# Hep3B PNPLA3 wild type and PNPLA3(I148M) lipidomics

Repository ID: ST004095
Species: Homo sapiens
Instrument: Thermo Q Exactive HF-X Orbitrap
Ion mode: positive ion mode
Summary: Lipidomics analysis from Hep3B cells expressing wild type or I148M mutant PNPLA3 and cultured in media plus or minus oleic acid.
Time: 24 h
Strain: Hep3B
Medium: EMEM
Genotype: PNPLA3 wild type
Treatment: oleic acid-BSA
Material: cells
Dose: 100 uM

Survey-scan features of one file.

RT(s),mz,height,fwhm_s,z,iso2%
1296,202.517,7.4e5,4,-,-
1296,234.097,6.9e5,5,-,-
1297,914.889,2.7e6,4,-,-
1297,313.321,2.2e6,228,-,-
1297,1826.639,2.0e6,4,1,75
1297,915.905,1.6e6,4,-,-
1297,899.907,1.6e6,4,-,-
1297,968.881,1.3e6,18,-,-
1297,672.526,1.0e6,6,-,-
1297,226.959,8.0e5,4,-,-
1297,226.965,7.5e5,4,-,-
1297,716.631,6.6e5,5,-,-
1298,927.777,7.0e6,5,1,22
1298,1040.920,1.3e6,4,-,-
1298,438.379,1.0e6,224,-,-
1298,226.714,8.6e5,4,-,-
1298,874.786,7.0e5,6,-,-
1298,637.625,6.1e5,5,-,-
1298,571.461,6.1e5,7,-,-
1299,948.889,5.5e6,5,1,-
1299,663.639,1.1e6,6,-,-
1299,226.708,1.0e6,5,-,-
1299,512.300,1.0e6,5,-,-
1299,1027.912,9.5e5,16,-,-
1299,688.521,7.6e5,5,-,-
1299,743.678,7.3e5,5,-,-
1299,285.242,6.0e5,8,-,-
1300,937.864,3.4e6,4,-,-
1300,967.880,2.3e6,45,-,-
1300,702.651,2.1e6,58,-,-
1300,760.583,1.0e6,6,-,-
1300,878.813,1.0e6,4,-,-
1300,271.151,7.5e5,4,-,-
1300,739.705,7.5e5,6,-,-
1301,901.763,3.3e6,4,-,-
1301,922.874,3.3e6,4,-,-
1301,1538.479,2.9e6,3,-,-
1301,551.503,1.8e6,5,-,-
1301,1022.909,1.5e6,8,-,-
1301,313.143,1.3e6,5,-,-
